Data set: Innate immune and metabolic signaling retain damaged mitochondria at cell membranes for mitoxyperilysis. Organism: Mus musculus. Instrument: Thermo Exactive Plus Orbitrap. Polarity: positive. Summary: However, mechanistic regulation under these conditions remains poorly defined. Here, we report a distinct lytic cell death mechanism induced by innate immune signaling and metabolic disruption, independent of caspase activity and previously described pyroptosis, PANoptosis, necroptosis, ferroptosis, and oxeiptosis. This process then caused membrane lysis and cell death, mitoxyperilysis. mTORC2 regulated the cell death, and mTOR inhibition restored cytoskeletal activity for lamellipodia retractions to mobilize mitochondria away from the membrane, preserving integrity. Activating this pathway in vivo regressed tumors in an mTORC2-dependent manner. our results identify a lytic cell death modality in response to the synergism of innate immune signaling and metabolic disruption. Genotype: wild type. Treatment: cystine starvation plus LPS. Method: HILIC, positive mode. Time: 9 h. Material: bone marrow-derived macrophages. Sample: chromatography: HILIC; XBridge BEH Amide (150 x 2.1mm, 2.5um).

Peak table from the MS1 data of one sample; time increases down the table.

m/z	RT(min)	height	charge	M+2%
128.118	6.03	9.0e5	-	-
114.102	6.03	8.7e5	-	-
460.253	6.03	6.4e5	1	-
86.071	6.03	3.4e5	-	-
103.050	6.03	2.0e5	-	-
136.112	6.03	1.9e5	-	-
123.066	6.07	3.8e5	-	-
165.077	6.11	1.5e6	-	-
111.091	6.15	2.4e6	-	-
139.098	6.15	2.3e6	-	-
177.113	6.15	1.8e6	1	-
204.124	6.15	1.7e6	-	-
176.093	6.15	1.6e6	-	-
217.119	6.15	1.5e6	-	-
231.135	6.15	1.3e6	1	-
179.129	6.15	1.2e6	-	-
140.118	6.15	1.2e6	-	-
206.140	6.15	1.2e6	-	-
169.108	6.15	1.2e6	-	-
167.129	6.15	1.2e6	-	-
109.076	6.15	8.8e5	-	-
219.135	6.15	8.6e5	-	-
229.119	6.15	7.7e5	-	-
180.124	6.15	7.7e5	-	-
218.139	6.15	7.6e5	-	-
188.093	6.15	7.6e5	-	-
127.098	6.15	7.3e5	-	-
194.140	6.15	7.0e5	-	-
152.118	6.15	6.8e5	-	-
152.101	6.15	6.8e5	-	-
233.150	6.15	6.6e5	-	-
205.119	6.15	6.4e5	-	-
135.066	6.15	6.1e5	-	-
245.150	6.15	5.9e5	-	-
191.129	6.15	5.8e5	-	-
155.129	6.15	5.2e5	-	-
270.145	6.15	4.8e5	-	-
125.107	6.15	4.7e5	-	-
257.150	6.15	4.1e5	-	-
256.130	6.15	4.1e5	-	-
220.155	6.15	3.9e5	-	-
260.161	6.15	3.7e5	-	-
230.103	6.15	3.4e5	-	-
113.107	6.15	3.3e5	-	-
284.161	6.15	3.2e5	-	-
181.144	6.15	3.1e5	-	-
207.124	6.15	3.1e5	-	-
156.113	6.15	3.1e5	-	-
193.144	6.15	3.0e5	-	-
218.103	6.15	3.0e5	-	-
187.097	6.15	2.8e5	-	-
297.156	6.15	2.8e5	-	-
141.113	6.15	2.8e5	-	-
259.166	6.15	2.8e5	-	-
232.155	6.15	2.7e5	-	-
313.187	6.15	2.7e5	-	-
214.108	6.15	2.4e5	-	-
203.129	6.15	2.3e5	-	-
311.172	6.15	2.2e5	-	-
221.150	6.15	2.1e5	-	-
154.134	6.15	1.9e5	-	-
166.134	6.15	1.9e5	-	-
168.962	6.15	1.9e5	-	-
282.145	6.15	1.9e5	-	-
258.145	6.19	5.4e5	-	-
191.104	6.19	4.6e5	-	-
272.161	6.19	4.3e5	-	-
230.139	6.19	3.2e5	-	-
249.145	6.19	2.7e5	-	-
285.156	6.19	2.3e5	-	-
228.124	6.19	2.3e5	-	-
255.134	6.19	2.0e5	-	-
168.088	6.19	2.0e5	-	-
141.066	6.22	2.5e5	-	-
183.149	6.26	3.9e5	-	-
121.076	6.26	2.8e5	-	-
124.076	6.30	1.8e6	-	-
166.108	6.34	2.2e6	1	18
150.102	6.34	1.9e6	1	-
154.097	6.34	1.8e6	-	-
360.237	6.34	1.8e6	1	-
164.093	6.34	1.8e6	-	-
142.061	6.34	1.1e6	-	-
153.077	6.34	9.6e5	-	-
152.093	6.34	9.0e5	-	-
155.092	6.34	8.4e5	-	-
203.103	6.34	8.1e5	-	-
141.077	6.34	8.0e5	-	-
100.050	6.34	7.6e5	-	-
216.124	6.34	7.1e5	-	-
197.103	6.34	6.6e5	-	-
193.108	6.34	6.1e5	-	-
150.077	6.34	5.5e5	-	-
164.118	6.34	5.4e5	-	-
111.066	6.34	5.2e5	-	-
180.088	6.34	4.9e5	-	-
126.077	6.34	4.7e5	-	-
196.119	6.34	4.2e5	-	-
215.103	6.34	4.1e5	-	-
127.061	6.34	4.1e5	-	-
138.077	6.34	4.0e5	-	-
99.074	6.34	4.0e5	-	-
244.130	6.34	4.0e5	-	-
183.124	6.34	3.7e5	-	-
99.066	6.34	3.7e5	-	-
128.056	6.34	3.7e5	-	-
191.112	6.34	3.6e5	-	-
245.114	6.34	3.6e5	-	-
246.145	6.34	3.6e5	-	-
233.114	6.34	3.6e5	-	-
162.102	6.34	3.5e5	-	-
193.119	6.34	3.4e5	-	-
182.103	6.34	3.4e5	-	-
179.104	6.34	3.3e5	-	-
113.082	6.34	3.1e5	-	-
219.098	6.34	2.9e5	-	-
130.061	6.34	2.9e5	-	-
242.114	6.34	2.8e5	-	-
232.118	6.34	2.8e5	-	-
247.166	6.34	2.8e5	-	-
209.103	6.34	2.7e5	-	-
274.140	6.34	2.7e5	-	-
205.108	6.34	2.7e5	-	-
286.176	6.34	2.6e5	-	-
207.098	6.34	2.6e5	-	-
207.135	6.34	2.6e5	-	-
224.114	6.34	2.6e5	-	-
208.155	6.34	2.5e5	-	-
204.088	6.34	2.4e5	-	-
230.114	6.34	2.4e5	-	-
259.129	6.34	2.4e5	-	-
189.088	6.34	2.3e5	-	-
177.077	6.34	2.3e5	-	-
168.076	6.34	2.3e5	-	-
205.127	6.34	2.3e5	-	-
140.093	6.34	2.2e5	-	-
300.297	6.34	2.0e5	-	-
249.109	6.34	2.0e5	-	-
129.066	6.34	2.0e5	-	-
127.075	6.34	1.9e5	-	-
268.130	6.34	1.8e5	-	-
161.096	6.37	1.8e5	-	-
284.185	6.41	1.3e6	-	-
318.217	6.41	3.6e5	-	-
135.075	6.41	2.8e5	-	-
85.052	6.45	1.9e5	-	-
272.185	6.49	9.7e5	-	-
83.049	6.49	7.8e5	-	-
123.067	6.49	3.7e5	-	-
123.115	6.49	3.7e5	-	-
82.072	6.49	3.0e5	-	-
183.149	6.52	5.8e5	-	-
102.091	6.52	3.0e5	-	-
667.391	6.52	2.6e5	-	-
285.188	6.52	2.5e5	-	-
121.059	6.52	2.4e5	-	-
314.195	6.52	2.0e5	-	-
71.060	6.60	3.5e5	-	-
82.048	6.64	2.0e6	-	-
69.045	6.64	1.1e6	-	-
87.080	6.64	7.7e5	-	-
100.058	6.64	4.8e5	-	-
152.045	6.68	2.5e6	-	-
150.085	6.68	2.4e6	-	-
100.063	6.68	2.2e6	-	-
140.058	6.68	1.8e6	-	-
108.068	6.68	1.3e6	-	-
79.029	6.68	1.1e6	-	-
84.044	6.68	7.4e5	-	-
153.089	6.68	6.3e5	-	-
73.065	6.68	4.7e5	-	-
109.101	6.68	4.3e5	-	-
109.063	6.68	4.2e5	-	-
122.059	6.68	3.4e5	-	-
122.047	6.68	3.2e5	-	-
99.080	6.68	2.9e5	-	-
99.079	6.68	2.3e5	-	-
97.101	6.68	2.0e5	-	-
95.060	6.71	1.5e6	-	-
72.068	6.71	1.3e6	-	-
273.269	6.71	4.6e5	-	-
238.154	6.71	3.7e5	-	-
156.189	6.71	3.0e5	-	-
159.066	6.71	2.1e5	-	-
818.581	6.71	2.1e5	-	-
157.135	6.75	7.1e5	-	-
237.221	6.75	4.1e5	-	-
160.074	6.75	2.6e5	-	-
140.107	6.75	2.3e5	-	-
139.111	6.79	3.7e5	-	-
156.087	6.79	3.3e5	-	-
173.082	6.79	2.7e5	-	-
69.070	6.79	2.6e5	-	-
227.103	6.79	2.3e5	-	-
197.164	6.79	2.3e5	-	-
147.079	6.83	9.7e5	-	-
189.113	6.83	8.6e5	-	-
123.066	6.83	4.8e5	-	-
158.154	6.83	4.6e5	-	-
112.050	6.86	2.4e6	-	-
174.090	6.86	4.7e5	-	-
124.123	6.86	2.9e5	-	-
156.190	6.86	2.5e5	-	-
105.045	6.86	2.5e5	-	-
219.210	6.86	2.0e5	-	-
93.045	6.90	1.4e6	-	-
97.039	6.90	8.4e5	-	-
166.061	6.90	7.1e5	-	-
71.036	6.90	6.1e5	-	-
85.059	6.90	5.0e5	-	-
127.013	6.90	4.3e5	-	-
142.037	6.90	3.2e5	-	-
81.070	6.90	2.7e5	-	-
82.065	6.90	2.3e5	-	-
384.770	6.90	2.3e5	-	-
175.097	6.94	1.3e6	-	-
180.096	6.94	1.0e6	-	-
96.055	6.94	9.5e5	-	-
83.036	6.94	4.5e5	-	-
326.268	6.94	4.2e5	-	-
193.072	6.94	2.5e5	-	-
69.053	6.94	2.5e5	-	-
150.079	6.97	4.9e5	-	-
169.084	6.97	2.5e5	-	-
126.066	7.01	2.4e6	-	-
111.079	7.01	1.4e6	-	-
243.134	7.01	1.4e6	-	-
162.085	7.01	1.0e6	-	-
95.024	7.01	7.3e5	-	-
203.112	7.01	7.2e5	-	-
119.081	7.01	3.6e5	-	-
180.113	7.01	3.0e5	-	-
209.103	7.01	2.8e5	-	-
70.052	7.01	2.8e5	-	-
185.103	7.01	2.1e5	-	-
230.103	7.01	2.1e5	-	-
211.118	7.01	2.1e5	-	-
85.052	7.01	1.9e5	-	-
299.293	7.05	7.3e5	-	-
270.250	7.05	5.0e5	-	-
111.055	7.09	1.0e6	-	-
108.055	7.09	8.6e5	-	-
68.032	7.09	7.6e5	-	-
168.089	7.09	7.0e5	-	-
263.236	7.09	2.9e5	-	-
143.106	7.09	2.4e5	-	-
66.034	7.12	8.4e5	-	-
84.081	7.12	6.2e5	-	-
96.068	7.12	4.9e5	-	-
209.139	7.12	2.2e5	-	-
121.063	7.16	1.5e6	-	-
312.288	7.16	1.4e6	-	-
295.262	7.16	7.8e5	-	-
101.060	7.16	3.2e5	-	-
154.061	7.16	2.3e5	-	-
223.111	7.16	2.1e5	-	-
231.174	7.16	1.9e5	-	-
135.117	7.16	1.9e5	-	-
72.044	7.20	6.7e5	-	-
243.170	7.20	4.8e5	-	-
245.189	7.20	3.7e5	-	-
259.205	7.20	2.9e5	-	-
95.085	7.20	2.6e5	-	-
127.050	7.20	2.4e5	-	-
111.080	7.20	2.1e5	-	-
124.050	7.24	1.2e6	-	-
83.049	7.24	9.0e5	-	-
108.064	7.24	5.4e5	-	-
163.074	7.24	3.2e5	-	-
200.093	7.24	2.9e5	-	-
99.051	7.24	2.6e5	-	-
123.116	7.24	2.6e5	-	-
85.065	7.27	2.2e5	-	-
282.180	7.27	1.9e5	-	-
126.042	7.31	2.7e5	-	-
266.255	7.31	2.4e5	-	-
68.026	7.31	2.2e5	-	-
132.055	7.31	1.9e5	-	-
126.087	7.31	1.8e5	-	-
125.071	7.35	1.0e6	-	-
145.122	7.35	5.6e5	-	-
136.076	7.35	2.8e5	-	-
162.079	7.35	1.9e5	-	-
138.066	7.39	1.8e6	-	-
133.063	7.39	6.1e5	-	-
191.092	7.39	4.7e5	-	-
169.072	7.39	3.2e5	-	-
192.088	7.39	3.0e5	-	-
128.056	7.39	2.8e5	-	-
313.292	7.39	2.6e5	-	-
241.119	7.39	2.4e5	-	-
245.114	7.39	2.1e5	-	-
180.089	7.39	2.0e5	-	-
168.076	7.39	2.0e5	-	-
269.247	7.43	2.5e6	-	-
102.055	7.43	1.9e6	-	-
123.067	7.43	5.9e5	-	-
183.087	7.43	5.7e5	-	-
92.037	7.43	4.8e5	-	-
162.090	7.43	3.8e5	-	-
174.077	7.43	2.8e5	-	-
151.061	7.43	2.6e5	-	-
273.220	7.43	2.2e5	-	-
189.088	7.43	1.9e5	-	-
128.082	7.46	1.5e6	-	-
87.055	7.46	9.4e5	-	-
194.103	7.46	8.1e5	-	-
144.076	7.46	7.2e5	-	-
100.087	7.46	6.8e5	-	-
114.066	7.46	6.8e5	-	-
102.066	7.46	6.7e5	-	-
113.090	7.46	4.6e5	-	-
137.090	7.46	3.3e5	-	-
138.085	7.46	3.0e5	-	-
182.092	7.46	2.6e5	-	-
158.092	7.46	2.6e5	-	-
185.164	7.46	2.6e5	-	-
88.050	7.46	2.1e5	-	-
103.050	7.46	2.0e5	-	-
210.134	7.46	1.9e5	-	-
220.119	7.50	8.4e5	-	-
185.114	7.50	3.9e5	-	-
221.114	7.50	2.8e5	-	-
274.140	7.50	2.4e5	-	-
259.129	7.50	2.1e5	-	-
68.037	7.50	2.0e5	-	-
125.084	7.54	1.7e6	-	-
86.043	7.54	5.3e5	-	-
177.102	7.54	4.1e5	-	-
126.093	7.54	3.7e5	-	-
124.123	7.54	3.7e5	-	-
247.241	7.54	2.9e5	-	-
208.095	7.54	2.8e5	-	-
125.034	7.54	2.7e5	-	-
115.075	7.54	2.6e5	-	-
123.044	7.54	2.1e5	-	-
109.039	7.57	4.3e5	-	-
255.173	7.57	2.3e5	-	-
182.111	7.57	2.1e5	-	-
126.079	7.57	2.1e5	-	-
115.050	7.69	1.3e6	-	-
160.074	7.69	2.0e5	-	-
148.087	7.72	8.9e5	-	-
150.098	7.72	2.3e5	-	-
210.098	7.72	2.2e5	-	-
153.127	7.72	1.9e5	-	-
181.108	7.76	2.1e6	-	-
165.077	7.76	1.8e6	1	-
156.077	7.76	1.8e6	-	-
113.071	7.76	1.5e6	-	-
152.082	7.76	8.6e5	-	-
83.024	7.76	4.5e5	-	-
150.066	7.76	3.6e5	-	-
82.042	7.76	3.4e5	-	-
244.138	7.76	2.5e5	-	-
123.117	7.76	2.5e5	-	-
241.158	7.76	2.3e5	-	-
98.079	7.76	2.3e5	-	-
123.093	7.76	1.9e5	-	-
124.101	7.76	1.9e5	-	-
150.090	7.76	1.9e5	-	-
206.103	7.80	1.9e6	-	-
76.039	7.80	1.3e6	-	-
208.119	7.80	8.0e5	-	-
139.061	7.80	7.3e5	-	-
123.067	7.80	5.2e5	-	-
222.134	7.80	4.6e5	-	-
247.129	7.80	4.5e5	-	-
222.098	7.80	3.9e5	-	-
235.129	7.80	3.7e5	-	-
234.134	7.80	3.4e5	-	-
195.087	7.80	3.4e5	-	-
181.072	7.80	3.0e5	-	-
164.082	7.80	2.9e5	-	-
236.113	7.80	2.8e5	-	-
162.077	7.80	2.7e5	-	-
170.092	7.80	2.5e5	-	-
260.125	7.80	2.3e5	-	-
221.150	7.80	2.3e5	-	-
101.107	7.80	2.2e5	-	-
283.140	7.80	2.1e5	-	-
232.130	7.80	2.1e5	-	-
263.124	7.80	2.0e5	-	-
251.124	7.80	1.9e5	-	-
171.087	7.80	1.9e5	-	-
259.166	7.80	1.9e5	-	-
265.252	7.84	1.0e6	-	-
83.049	7.88	9.0e5	-	-
97.063	7.88	2.8e5	-	-
136.050	7.88	2.3e5	-	-
515.274	7.88	2.0e5	-	-
111.074	7.91	2.3e5	-	-
125.096	7.91	1.8e5	-	-
124.124	7.95	2.1e5	-	-
123.116	7.95	2.0e5	-	-
110.020	8.03	8.1e5	-	-
284.330	8.06	2.1e6	1	-
119.085	8.06	9.6e5	1	-
281.137	8.06	4.4e5	-	-
100.510	8.06	2.3e5	-	-
